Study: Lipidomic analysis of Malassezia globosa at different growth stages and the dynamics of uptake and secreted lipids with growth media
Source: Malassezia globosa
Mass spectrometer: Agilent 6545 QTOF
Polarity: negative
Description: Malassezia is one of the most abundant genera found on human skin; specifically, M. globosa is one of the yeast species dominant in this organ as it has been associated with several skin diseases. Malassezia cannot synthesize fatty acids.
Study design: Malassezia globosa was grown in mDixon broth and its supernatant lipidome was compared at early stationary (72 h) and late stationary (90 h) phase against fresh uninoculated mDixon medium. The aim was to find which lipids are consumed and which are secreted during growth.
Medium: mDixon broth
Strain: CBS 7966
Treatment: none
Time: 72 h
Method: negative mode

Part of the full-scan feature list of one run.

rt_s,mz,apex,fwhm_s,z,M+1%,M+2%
335,221.800,8.6e2,4,-,-,-
336,1055.866,1.1e3,4,-,-,-
336,146.012,8.6e2,5,-,-,-
337,232.013,1.2e3,4,-,-,-
338,957.967,9.1e2,4,-,-,-
338,114.936,8.6e2,5,-,-,-
338,255.233,8.9e2,4,-,-,-
338,174.007,1.7e3,2,-,-,-
341,217.036,8.9e2,2,-,-,-
342,167.836,1.6e3,4,-,-,-
342,130.000,1.3e3,6,-,-,-
343,220.027,1.2e3,5,-,-,-
343,180.924,8.3e2,4,-,-,-
344,121.040,8.8e2,1,-,-,-
345,234.026,9.8e2,12,-,-,-
345,144.020,8.5e2,7,-,-,-
345,146.966,8.3e2,4,-,-,-
347,313.218,9.1e2,1,-,-,-
347,121.041,8.3e2,4,-,-,-
349,221.024,1.1e3,2,-,-,-
350,207.010,1.2e3,2,-,-,-
351,179.014,9.3e2,4,-,-,-
352,182.988,1.2e3,3,-,-,-
353,246.027,1.8e3,3,-,-,-
354,955.971,1.8e3,15,-,-,-
354,107.025,1.2e3,3,-,-,-
355,103.002,9.0e2,3,-,-,-
356,234.025,8.8e2,5,-,-,-
357,957.969,9.3e2,15,-,-,-
357,263.036,9.5e2,2,-,-,-
357,217.035,8.3e2,9,-,-,-
358,219.029,1.4e3,5,-,-,-
358,127.898,8.3e2,3,-,-,-
359,156.013,1.4e3,2,-,-,-
359,218.032,1.3e3,6,-,-,-
360,174.024,1.4e3,2,-,-,-
362,143.901,9.9e2,2,-,-,-
363,312.172,8.6e2,4,-,-,-
363,104.021,8.5e2,13,-,-,-
365,245.029,1.1e3,5,-,-,-
365,103.002,9.9e2,6,-,-,-
365,248.024,1.5e3,16,-,-,-
366,130.000,1.7e3,4,-,-,-
366,186.007,1.6e3,4,-,-,-
367,158.037,8.3e2,6,-,-,-
368,161.004,1.1e3,4,-,-,-
368,105.017,1.3e3,2,-,-,-
368,129.021,1.7e3,11,-,-,-
368,147.009,1.5e3,3,-,-,-
369,189.023,8.4e2,8,-,-,-
369,983.995,8.8e2,9,1,30,-
370,115.921,1.5e3,2,-,-,-
371,193.011,9.3e2,1,-,-,-
371,177.017,1.0e3,5,-,-,-
372,328.237,8.6e2,4,-,-,-
372,249.021,1.8e3,2,-,-,-
376,284.269,8.4e2,4,-,-,-
376,120.056,9.1e2,2,-,-,-
376,247.025,1.6e3,6,-,-,-
377,233.030,8.8e2,3,-,-,-
377,132.013,1.5e3,4,-,-,-
378,206.015,8.9e2,6,-,-,-
378,148.008,8.6e2,7,-,-,-
378,174.007,1.9e3,12,-,-,-
378,175.021,1.4e3,11,-,-,-
379,160.009,1.1e3,7,-,-,-
379,234.026,8.6e2,8,-,-,-
379,173.028,9.4e2,2,-,-,-
380,207.011,1.2e3,2,-,-,-
380,246.027,1.8e3,3,-,-,-
380,113.003,1.3e3,9,-,-,-
381,156.015,1.1e3,5,-,-,-
381,104.997,1.2e3,3,-,-,-
382,191.016,1.3e3,14,-,-,-
383,235.023,1.4e3,2,-,-,-
383,149.004,9.6e2,4,-,-,-
384,187.003,1.4e3,12,-,-,-
384,232.013,1.3e3,4,-,-,-
384,107.025,9.8e2,4,-,-,-
385,253.219,1.8e3,4,-,-,-
385,417.324,1.0e3,5,-,-,-
386,409.280,1.4e3,4,-,-,-
386,265.149,1.2e3,5,-,-,-
386,297.154,1.1e3,3,-,-,-
386,223.029,1.8e3,4,-,-,-
386,312.172,1.6e3,3,-,-,-
386,313.220,1.1e3,5,-,-,-
386,165.041,8.5e2,3,-,-,-
386,429.269,1.2e3,3,-,-,-
386,421.229,1.1e3,3,-,-,-
386,337.207,9.0e2,5,-,-,-
387,239.060,1.7e3,3,-,-,-
387,423.297,1.1e3,5,-,-,-
387,139.007,1.1e3,5,-,-,-
387,395.264,9.0e2,3,-,-,-
387,140.025,8.7e2,3,-,-,-
388,109.041,1.4e3,7,-,-,-
388,514.326,1.0e3,6,-,-,-
388,106.041,8.7e2,3,-,-,-
389,182.988,1.4e3,11,-,-,-
390,132.923,1.4e3,1,-,-,-
390,217.035,1.2e3,2,-,-,-
391,174.024,1.3e3,3,-,-,-
392,201.023,1.9e3,6,-,-,-
393,299.261,1.4e3,3,-,-,-
393,235.024,1.0e3,5,-,-,-
394,177.016,1.0e3,5,-,-,-
394,207.010,9.8e2,1,-,-,-
395,174.024,1.4e3,6,-,-,-
395,176.020,1.2e3,4,-,-,-
396,132.013,1.9e3,2,-,-,-
396,187.003,1.7e3,10,-,-,-
396,161.005,1.1e3,8,-,-,-
397,173.028,8.3e2,3,-,-,-
397,284.269,8.9e2,5,-,-,-
397,265.148,8.6e2,7,-,-,-
398,112.007,8.5e2,6,-,-,-
398,339.328,1.1e3,2,-,-,-
398,218.928,9.0e2,14,-,-,-
399,143.901,1.5e3,2,-,-,-
399,483.258,1.4e3,3,-,-,-
399,455.247,1.2e3,4,-,-,-
399,233.030,1.0e3,3,-,-,-
400,439.251,1.6e3,3,-,-,-
400,482.262,1.5e3,3,-,-,-
400,417.323,1.0e3,4,-,-,-
400,313.218,8.7e2,12,-,-,-
400,466.249,8.4e2,4,-,-,-
400,239.060,1.2e3,3,-,-,-
400,438.254,9.0e2,4,-,-,-
400,337.206,1.1e3,9,-,-,-
400,440.252,9.4e2,2,-,-,-
401,467.246,1.3e3,4,-,-,-
401,109.041,1.2e3,4,-,-,-
401,241.218,1.5e3,3,-,-,-
402,105.017,1.7e3,5,-,-,-
402,104.021,1.0e3,6,-,-,-
402,116.026,1.2e3,4,-,-,-
403,340.204,9.4e2,4,-,-,-
403,129.021,1.7e3,30,-,-,-
404,230.014,9.3e2,4,-,-,-
404,245.029,1.1e3,5,-,-,-
405,128.998,1.4e3,6,-,-,-
405,193.011,8.4e2,4,-,-,-
407,231.011,9.6e2,3,-,-,-
407,176.020,8.9e2,9,-,-,-
407,189.022,9.0e2,6,-,-,-
407,177.016,1.0e3,3,-,-,-
408,161.004,1.2e3,8,-,-,-
408,246.026,1.5e3,9,-,-,-
408,218.031,1.4e3,13,-,-,-
409,173.010,1.1e3,9,-,-,-
409,156.014,1.0e3,4,-,-,-
409,104.001,8.7e2,3,-,-,-
410,169.834,1.1e3,2,-,-,-
410,514.326,1.0e3,5,-,-,-
410,247.024,1.6e3,10,-,-,-
410,202.997,8.4e2,4,-,-,-
411,248.025,1.7e3,14,-,-,-
411,279.234,1.5e3,6,-,-,-
411,130.041,8.3e2,2,-,-,-
412,132.923,1.1e3,3,-,-,-
412,274.022,9.1e2,3,-,-,-
413,220.028,1.0e3,5,-,-,-
413,189.021,1.0e3,3,-,-,-
414,173.029,8.6e2,4,-,-,-
415,128.998,9.0e2,5,-,-,-
416,177.016,8.8e2,8,-,-,-
417,191.016,1.5e3,9,-,-,-
417,267.234,1.5e3,2,-,-,-
417,160.008,1.3e3,6,-,-,-
417,231.013,8.5e2,10,-,-,-
417,284.269,8.3e2,5,-,-,-
418,221.024,1.2e3,4,-,-,-
419,109.041,1.3e3,2,-,-,-
419,128.002,9.4e2,5,-,-,-
419,130.041,9.5e2,2,-,-,-
420,313.220,8.8e2,2,-,-,-
420,983.993,8.3e2,19,-,-,-
421,515.322,1.7e3,21,-,-,-
421,206.014,1.2e3,8,-,-,-
422,234.027,1.4e3,2,-,-,-
422,134.895,8.4e2,6,-,-,-
423,202.038,1.0e3,3,-,-,-
423,305.250,1.7e3,2,1,35,-
423,114.936,9.4e2,2,-,-,-
423,207.010,9.3e2,23,-,-,-
424,175.021,1.7e3,3,-,-,-
425,174.024,1.5e3,9,-,-,-
425,396.218,9.6e2,2,-,-,-
425,245.029,1.2e3,3,-,-,-
425,256.237,9.4e2,2,-,-,-
426,116.026,1.3e3,4,-,-,-
426,186.007,1.6e3,6,-,-,-
427,102.005,1.0e3,3,-,-,-
427,104.001,9.2e2,4,-,-,-
428,177.001,8.7e2,8,-,-,-
428,234.027,1.3e3,4,-,-,-
428,149.005,1.3e3,5,-,-,-
429,305.249,8.3e2,2,-,-,-
